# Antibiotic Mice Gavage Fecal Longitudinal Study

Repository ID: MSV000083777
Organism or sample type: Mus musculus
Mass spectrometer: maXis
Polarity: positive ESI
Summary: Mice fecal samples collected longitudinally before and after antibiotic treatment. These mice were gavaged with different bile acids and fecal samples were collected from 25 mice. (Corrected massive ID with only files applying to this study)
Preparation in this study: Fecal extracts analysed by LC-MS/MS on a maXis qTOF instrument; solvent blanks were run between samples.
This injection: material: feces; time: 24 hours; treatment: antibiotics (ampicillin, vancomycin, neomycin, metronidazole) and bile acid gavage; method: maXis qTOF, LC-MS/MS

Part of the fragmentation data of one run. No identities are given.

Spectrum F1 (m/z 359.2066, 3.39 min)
110.073/15, 116.072/15, 120.081/100, 155.118/14, 191.116/28, 201.127/10, 202.122/15, 213.125/19
230.119/20, 233.169/10, 247.144/54, 255.144/22, 263.140/10, 272.173/20

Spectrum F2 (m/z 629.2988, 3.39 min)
116.072/11, 127.041/7, 156.071/7, 166.073/9, 213.125/100, 214.124/21, 216.132/7, 279.098/8
297.094/7, 310.174/16, 512.319/7, 592.253/8, 627.218/9, 627.255/9

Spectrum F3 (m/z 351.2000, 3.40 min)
91.056/11, 110.073/8, 119.051/19, 120.053/9, 135.045/8, 146.094/11, 147.045/30, 162.053/11
175.038/100, 176.042/15, 184.097/9, 189.076/8, 207.063/84, 225.091/9

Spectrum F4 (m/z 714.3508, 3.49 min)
116.071/5, 162.054/5, 173.085/5, 190.050/5, 213.127/11, 214.193/6, 233.088/4, 265.086/7
370.185/5, 451.249/4, 493.196/5, 493.282/100, 494.288/20, 495.285/16

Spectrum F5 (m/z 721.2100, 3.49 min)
109.028/14, 162.055/64, 190.050/100, 191.049/15, 208.061/84, 209.067/12, 229.150/10, 270.076/11
280.083/13, 316.082/22, 334.093/32, 335.091/10, 493.288/22, 494.280/10

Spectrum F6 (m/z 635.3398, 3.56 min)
116.072/18, 120.081/19, 147.074/11, 187.148/15, 199.142/52, 227.137/66, 228.140/16, 263.140/100
279.132/19, 293.148/14, 295.165/18, 313.176/11, 341.163/10, 374.205/17

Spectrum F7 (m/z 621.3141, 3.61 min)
177.055/18, 263.139/32, 265.153/22, 293.149/17, 295.164/20, 323.164/13, 393.973/23, 413.976/17
415.972/13, 455.990/24, 475.995/23, 477.987/33, 540.008/100, 558.014/29

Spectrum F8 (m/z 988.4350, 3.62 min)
160.041/13, 263.137/42, 264.141/13, 323.160/24, 350.116/22, 470.219/14, 555.289/27, 556.283/15
585.295/46, 586.289/22, 621.312/93, 622.312/26, 639.325/100, 640.320/47

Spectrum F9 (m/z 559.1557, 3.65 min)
116.076/3, 146.058/4, 162.055/100, 163.057/11, 177.051/4, 190.050/22, 191.060/3, 208.061/12
217.086/3, 249.117/4, 262.068/5, 269.151/5, 297.139/3, 334.100/3

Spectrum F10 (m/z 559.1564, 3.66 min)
109.028/4, 145.032/3, 146.065/3, 147.042/4, 162.055/100, 163.059/11, 177.054/4, 190.049/26
191.056/3, 208.060/16, 251.139/4, 269.150/5, 287.154/3, 297.148/3

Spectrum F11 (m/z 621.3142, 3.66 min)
116.072/19, 177.053/22, 263.139/39, 264.141/14, 293.147/14, 295.167/21, 393.968/16, 413.979/17
415.971/21, 455.991/24, 475.997/23, 477.990/41, 540.006/100, 558.022/30

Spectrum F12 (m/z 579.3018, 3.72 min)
116.072/16, 130.087/15, 176.092/100, 177.051/19, 198.088/21, 213.125/14, 229.154/14, 230.043/19
263.137/49, 271.164/14, 289.174/54, 317.165/24, 318.169/15, 389.192/19

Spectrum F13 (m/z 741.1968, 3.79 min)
177.054/100, 178.059/10, 207.065/21, 208.066/12, 219.062/6, 261.065/5, 269.174/6, 337.161/13
339.103/14, 391.076/6, 585.143/9, 603.159/5, 621.154/5, 675.171/9

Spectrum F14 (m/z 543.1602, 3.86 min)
120.079/9, 146.060/100, 147.043/8, 147.063/6, 162.054/15, 174.056/41, 177.052/8, 190.052/9
191.067/6, 192.073/14, 213.120/11, 229.155/5, 247.141/6, 320.208/5

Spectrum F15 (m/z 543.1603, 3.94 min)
116.075/6, 128.051/5, 146.060/100, 147.063/7, 153.128/5, 162.055/22, 163.061/6, 174.055/33
177.055/10, 190.052/5, 192.067/24, 204.104/5, 208.060/9, 246.082/5

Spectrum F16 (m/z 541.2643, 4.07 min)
120.082/12, 126.055/11, 138.057/21, 146.061/18, 166.052/56, 177.055/30, 184.076/13, 233.119/13
251.139/100, 259.108/11, 273.120/32, 398.206/11, 444.225/15, 541.266/27

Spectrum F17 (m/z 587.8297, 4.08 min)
147.113/20, 166.049/60, 177.054/19, 187.145/100, 215.141/37, 263.135/20, 295.168/14, 301.175/16
323.160/17, 325.144/25, 329.172/26, 472.223/17, 585.293/62, 586.297/23

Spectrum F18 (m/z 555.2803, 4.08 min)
136.040/100, 137.042/6, 146.061/5, 147.043/8, 177.056/4, 185.077/5, 213.124/7, 215.137/6
221.131/11, 265.150/33, 266.182/4, 293.145/6, 511.268/4, 555.282/7

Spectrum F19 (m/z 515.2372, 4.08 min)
117.032/6, 126.019/6, 145.027/24, 147.049/4, 149.058/4, 177.054/100, 177.089/4, 178.056/5
208.063/4, 209.126/4, 248.125/6, 271.059/11, 304.151/7, 321.180/6

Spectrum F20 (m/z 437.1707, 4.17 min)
147.044/15, 148.047/6, 204.098/10, 213.122/6, 306.052/12, 316.062/7, 318.050/8, 349.068/26
350.070/10, 366.097/12, 378.094/100, 379.103/20, 420.142/25, 421.143/10

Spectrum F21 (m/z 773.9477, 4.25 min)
126.021/6, 178.058/4, 337.258/7, 355.260/4, 450.275/3, 462.268/33, 463.272/9, 464.263/5
480.279/100, 481.280/40, 482.269/8, 498.290/32, 499.291/11, 516.302/8

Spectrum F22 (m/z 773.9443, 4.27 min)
126.022/12, 162.057/6, 191.058/5, 207.061/9, 462.272/18, 463.283/11, 464.269/5, 480.278/100
481.236/8, 481.278/25, 482.282/8, 498.291/25, 499.289/8, 516.297/13

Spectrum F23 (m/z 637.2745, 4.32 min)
120.084/7, 145.027/25, 147.042/7, 177.053/100, 178.058/9, 182.051/7, 201.051/7, 227.147/7
251.137/9, 263.141/7, 273.157/9, 462.273/19, 464.224/7, 635.349/7

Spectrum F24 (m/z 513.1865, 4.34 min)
117.034/6, 126.023/17, 145.028/26, 157.103/5, 159.118/9, 177.055/100, 178.058/7, 199.148/7
208.063/10, 209.130/8, 213.162/9, 319.239/7, 337.251/20, 462.272/13

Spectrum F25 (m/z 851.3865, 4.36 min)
147.042/15, 177.054/92, 178.057/7, 235.142/25, 236.144/6, 261.124/5, 265.154/100, 266.157/18
291.131/12, 411.191/40, 412.201/12, 441.202/64, 442.207/10, 463.189/3

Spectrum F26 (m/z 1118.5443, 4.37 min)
109.031/2, 177.052/9, 205.071/3, 207.067/7, 248.128/3, 265.156/23, 291.127/4, 312.191/2
352.102/3, 438.090/2, 441.135/8, 441.201/100, 442.207/34, 443.202/3

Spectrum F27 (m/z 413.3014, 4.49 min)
117.038/8, 138.083/7, 145.030/38, 145.071/8, 147.045/29, 147.084/7, 159.079/11, 171.120/10
175.120/7, 177.054/100, 178.065/11, 183.115/7, 240.131/8, 254.147/8

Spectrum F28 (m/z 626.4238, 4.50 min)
115.085/27, 167.071/18, 185.128/38, 187.144/19, 198.125/27, 216.135/71, 227.173/51, 298.208/44
382.243/22, 383.297/20, 513.335/24, 623.038/65, 624.038/23, 626.430/100

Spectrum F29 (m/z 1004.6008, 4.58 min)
116.067/7, 190.050/8, 207.068/8, 229.156/24, 261.159/16, 352.099/8, 374.245/77, 375.247/17
462.268/21, 480.285/15, 489.304/100, 490.311/36, 491.309/13, 498.295/7

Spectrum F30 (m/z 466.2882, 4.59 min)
95.086/12, 123.118/9, 145.099/11, 156.077/16, 177.053/24, 189.163/15, 209.066/11, 277.217/10
281.189/10, 339.270/10, 392.233/9, 421.297/15, 464.280/11, 466.288/100

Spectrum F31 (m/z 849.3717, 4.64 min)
147.045/47, 169.097/12, 177.054/100, 323.089/39, 324.097/16, 411.194/33, 413.273/28, 439.184/77
440.194/18, 585.226/27, 586.229/22, 615.235/27, 720.369/11, 849.371/12

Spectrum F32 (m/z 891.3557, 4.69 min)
177.054/100, 181.053/15, 207.065/22, 235.096/22, 291.134/71, 292.135/14, 381.132/11, 382.130/13
383.144/11, 413.120/12, 439.173/19, 579.191/11, 581.193/22, 697.295/11

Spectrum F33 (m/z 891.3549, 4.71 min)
177.055/100, 178.055/11, 181.048/18, 291.133/54, 292.132/13, 381.134/13, 382.133/21, 387.144/17
413.122/15, 415.136/12, 439.191/15, 565.213/21, 579.183/15, 609.206/11

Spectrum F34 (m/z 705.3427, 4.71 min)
118.088/8, 147.043/11, 162.054/41, 176.109/10, 177.054/9, 190.049/37, 197.083/11, 207.064/12
208.060/100, 209.061/10, 264.129/11, 337.249/9, 462.267/26, 480.289/11

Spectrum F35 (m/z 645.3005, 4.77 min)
145.027/23, 147.046/24, 172.147/14, 177.056/100, 191.070/30, 204.100/29, 234.113/52, 275.176/13
322.212/36, 395.296/22, 468.250/43, 480.249/15, 498.264/69, 499.257/27

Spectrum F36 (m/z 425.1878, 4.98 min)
96.043/7, 117.034/12, 130.069/7, 133.102/7, 145.029/33, 147.042/53, 148.051/8, 177.054/100
178.059/11, 179.062/9, 265.079/7, 351.087/25, 352.096/9, 422.151/7

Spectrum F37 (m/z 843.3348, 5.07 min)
145.030/10, 177.054/100, 178.059/17, 181.049/7, 193.088/10, 204.187/7, 208.063/7, 213.054/13
247.114/6, 263.134/8, 335.069/6, 335.099/6, 353.103/27, 367.108/12

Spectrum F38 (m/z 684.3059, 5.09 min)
151.074/100, 160.043/13, 175.073/16, 177.051/11, 177.129/12, 191.107/31, 205.120/35, 219.173/14
222.078/20, 234.076/29, 247.095/14, 358.206/25, 508.275/45, 509.274/19

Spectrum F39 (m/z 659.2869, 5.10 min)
116.074/6, 165.091/20, 166.094/12, 177.055/100, 207.060/13, 229.153/4, 263.136/6, 265.161/4
285.081/4, 291.133/6, 325.109/5, 427.363/5, 484.312/7, 545.300/5

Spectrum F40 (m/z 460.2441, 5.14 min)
91.053/17, 103.051/9, 107.088/13, 114.035/10, 116.072/29, 120.080/100, 130.058/7, 130.086/8
160.044/26, 162.018/7, 170.114/15, 174.055/9, 177.054/9, 228.050/14

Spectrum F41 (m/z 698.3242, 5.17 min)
126.024/9, 127.021/8, 159.118/7, 165.091/100, 166.094/7, 167.072/9, 177.056/9, 197.063/8
205.126/10, 208.066/13, 296.163/8, 318.172/10, 358.205/10, 522.278/9

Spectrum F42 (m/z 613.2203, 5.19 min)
137.061/4, 145.028/20, 159.116/5, 177.053/100, 178.061/11, 181.052/4, 204.101/5, 246.110/12
255.166/4, 416.323/4, 420.147/12, 437.169/25, 438.205/5, 610.403/5

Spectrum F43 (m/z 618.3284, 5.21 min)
116.072/29, 165.091/27, 177.054/30, 200.142/54, 263.132/41, 312.172/34, 328.198/88, 329.205/33
356.197/51, 455.989/24, 475.995/33, 477.997/36, 540.004/100, 558.019/65

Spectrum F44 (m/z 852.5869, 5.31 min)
207.066/2, 229.151/3, 246.146/3, 273.188/3, 290.211/4, 344.258/3, 359.237/3, 361.286/48
362.286/9, 365.317/10, 379.295/100, 380.302/19, 381.297/4, 383.327/6

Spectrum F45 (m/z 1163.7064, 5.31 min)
87.101/4, 139.064/3, 204.090/4, 207.133/4, 213.109/4, 360.117/5, 361.286/18, 379.222/5
379.293/100, 380.296/25, 381.305/6, 383.324/8, 415.095/4, 653.208/4

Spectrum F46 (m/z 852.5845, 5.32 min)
229.155/3, 246.149/8, 273.189/3, 344.260/8, 359.234/3, 361.285/43, 362.286/9, 365.317/4
376.320/2, 379.296/100, 380.297/23, 381.299/5, 383.286/3, 383.327/3

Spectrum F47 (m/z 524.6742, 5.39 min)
106.064/20, 114.035/14, 122.027/13, 160.043/100, 162.044/11, 295.142/9, 333.089/22, 334.100/11
345.199/12, 346.203/9, 349.284/9, 488.316/11, 492.303/8, 506.338/11

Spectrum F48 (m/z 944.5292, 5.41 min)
129.056/29, 141.019/29, 147.066/36, 217.198/16, 305.081/16, 323.098/19, 383.325/16, 405.355/20
423.363/91, 424.362/53, 441.371/100, 442.380/40, 599.387/29, 600.390/14

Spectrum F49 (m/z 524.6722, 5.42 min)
106.066/16, 114.036/15, 160.044/100, 161.046/11, 173.072/12, 173.135/11, 184.070/14, 201.063/15
248.097/10, 259.072/10, 293.136/22, 333.092/21, 349.288/16, 506.334/11

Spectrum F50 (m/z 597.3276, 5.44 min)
86.099/6, 116.073/7, 197.088/6, 210.092/51, 228.099/8, 229.154/9, 232.170/13, 238.086/100
239.088/17, 256.101/21, 295.170/9, 323.175/29, 324.197/9, 351.172/16

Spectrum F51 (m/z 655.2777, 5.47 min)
148.003/10, 151.109/6, 159.121/8, 165.089/23, 237.159/7, 309.253/5, 341.117/6, 461.273/15
462.226/5, 462.275/7, 479.275/15, 554.403/5, 653.337/7, 655.276/100

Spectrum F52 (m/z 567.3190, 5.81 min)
86.098/4, 116.069/10, 151.077/11, 167.075/4, 170.093/6, 175.073/5, 191.107/8, 198.091/47
199.092/5, 226.086/100, 227.090/13, 283.180/4, 311.176/9, 339.160/10

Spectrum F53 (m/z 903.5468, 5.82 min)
177.053/11, 189.168/5, 200.096/4, 217.134/6, 246.173/5, 333.245/4, 340.164/4, 381.319/4
417.336/6, 589.303/100, 590.233/4, 590.304/58, 591.315/15, 719.304/4

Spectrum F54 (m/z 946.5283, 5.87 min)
229.154/58, 263.138/100, 287.177/36, 315.172/43, 412.221/78, 428.250/53, 462.237/77, 463.241/36
525.313/56, 541.335/39, 569.341/42, 577.302/78, 578.306/44, 716.410/69

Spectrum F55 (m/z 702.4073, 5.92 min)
199.177/4, 215.141/3, 229.156/8, 243.146/3, 271.144/2, 287.174/11, 299.139/2, 333.181/100
334.184/24, 402.238/3, 444.223/2, 446.267/3, 474.260/12, 587.354/5

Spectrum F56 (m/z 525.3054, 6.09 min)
116.072/5, 121.106/4, 128.063/4, 177.088/4, 184.075/100, 185.080/14, 199.027/4, 204.159/4
207.177/4, 213.123/4, 227.177/4, 269.160/21, 270.158/4, 291.178/4

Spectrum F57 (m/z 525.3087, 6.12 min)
97.015/6, 122.059/6, 129.068/8, 184.075/100, 185.079/7, 193.091/6, 198.966/6, 245.193/7
269.166/23, 270.171/6, 279.151/7, 297.161/11, 357.194/6, 523.323/7

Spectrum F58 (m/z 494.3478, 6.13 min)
85.029/33, 123.045/76, 124.049/19, 139.111/9, 144.103/25, 163.073/12, 184.073/100, 219.181/9
305.247/27, 333.240/52, 334.243/29, 435.280/13, 436.272/10, 494.346/58

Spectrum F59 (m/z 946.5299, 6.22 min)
229.153/44, 263.137/95, 315.169/42, 412.222/39, 428.256/29, 462.239/100, 463.241/28, 525.307/46
541.341/29, 569.331/54, 577.302/64, 716.402/63, 831.463/55, 832.469/36

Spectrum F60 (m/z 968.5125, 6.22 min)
162.133/4, 189.091/4, 229.151/5, 368.282/7, 496.184/4, 504.323/4, 550.278/4, 595.277/6
596.280/7, 766.220/5, 886.429/4, 924.488/5, 928.662/4, 968.511/100
